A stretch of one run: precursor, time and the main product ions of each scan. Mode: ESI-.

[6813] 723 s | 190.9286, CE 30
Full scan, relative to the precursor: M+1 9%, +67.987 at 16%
100.931 (100)

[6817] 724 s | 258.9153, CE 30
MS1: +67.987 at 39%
102.947 (100)

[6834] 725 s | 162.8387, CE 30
145.890 (100)

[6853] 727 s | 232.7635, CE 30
134.865 (100)

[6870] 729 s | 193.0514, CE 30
133.029 (100)

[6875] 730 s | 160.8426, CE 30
143.888 (100)

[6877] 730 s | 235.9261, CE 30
101.941 (100)
102.948 (100)

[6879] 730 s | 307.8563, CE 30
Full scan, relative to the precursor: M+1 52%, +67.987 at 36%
129.881 (100)
173.870 (75)

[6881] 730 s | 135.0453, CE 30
120.302 (100)

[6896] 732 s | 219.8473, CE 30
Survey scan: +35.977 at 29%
147.891 (100)

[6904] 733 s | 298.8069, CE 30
126.905 (100)

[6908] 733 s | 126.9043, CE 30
126.905 (100)

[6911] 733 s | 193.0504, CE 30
133.030 (100)

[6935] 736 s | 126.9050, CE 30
126.905 (100)

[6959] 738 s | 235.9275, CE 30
101.941 (100)

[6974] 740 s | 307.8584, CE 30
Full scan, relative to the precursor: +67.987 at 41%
129.879 (66)
173.872 (100)

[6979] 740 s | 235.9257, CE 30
101.940 (100)

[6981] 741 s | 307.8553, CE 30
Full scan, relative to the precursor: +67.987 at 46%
129.881 (100)

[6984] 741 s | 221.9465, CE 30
107.781 (100)

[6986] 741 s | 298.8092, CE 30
126.904 (100)

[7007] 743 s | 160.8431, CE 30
143.891 (100)

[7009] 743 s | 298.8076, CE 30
126.905 (100)

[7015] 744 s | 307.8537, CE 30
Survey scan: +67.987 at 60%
129.881 (100)
173.868 (68)

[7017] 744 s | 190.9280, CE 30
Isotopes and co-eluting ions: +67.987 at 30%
184.975 (100)

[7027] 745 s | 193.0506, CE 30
133.028 (100)
161.024 (63)

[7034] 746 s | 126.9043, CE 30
126.904 (100)

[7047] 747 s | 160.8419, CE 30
139.621 (100)

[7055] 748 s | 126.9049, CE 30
126.904 (100)

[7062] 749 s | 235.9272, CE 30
101.940 (100)
102.946 (90)

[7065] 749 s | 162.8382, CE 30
145.890 (100)

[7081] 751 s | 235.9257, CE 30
101.942 (100)

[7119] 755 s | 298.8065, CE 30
126.905 (100)

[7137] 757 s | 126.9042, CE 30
126.904 (100)

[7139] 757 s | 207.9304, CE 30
125.872 (100)
127.870 (100)

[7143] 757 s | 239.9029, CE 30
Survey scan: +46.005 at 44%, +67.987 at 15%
206.396 (100)

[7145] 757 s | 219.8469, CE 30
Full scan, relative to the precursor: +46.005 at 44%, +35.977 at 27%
133.697 (100)
158.258 (85)

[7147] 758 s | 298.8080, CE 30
126.904 (100)

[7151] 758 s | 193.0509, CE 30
133.027 (100)

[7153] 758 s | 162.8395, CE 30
145.889 (100)

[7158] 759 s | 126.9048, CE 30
126.905 (100)

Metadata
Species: Ipomoea batatas
Instrument: Shimadzu LCMS-9030
Preparation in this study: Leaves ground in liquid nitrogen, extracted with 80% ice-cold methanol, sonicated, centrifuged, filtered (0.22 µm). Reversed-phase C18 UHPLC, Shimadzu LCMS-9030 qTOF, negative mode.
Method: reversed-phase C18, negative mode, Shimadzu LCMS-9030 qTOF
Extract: 80% methanol
Strain: Atacama
Material: leaves
Study: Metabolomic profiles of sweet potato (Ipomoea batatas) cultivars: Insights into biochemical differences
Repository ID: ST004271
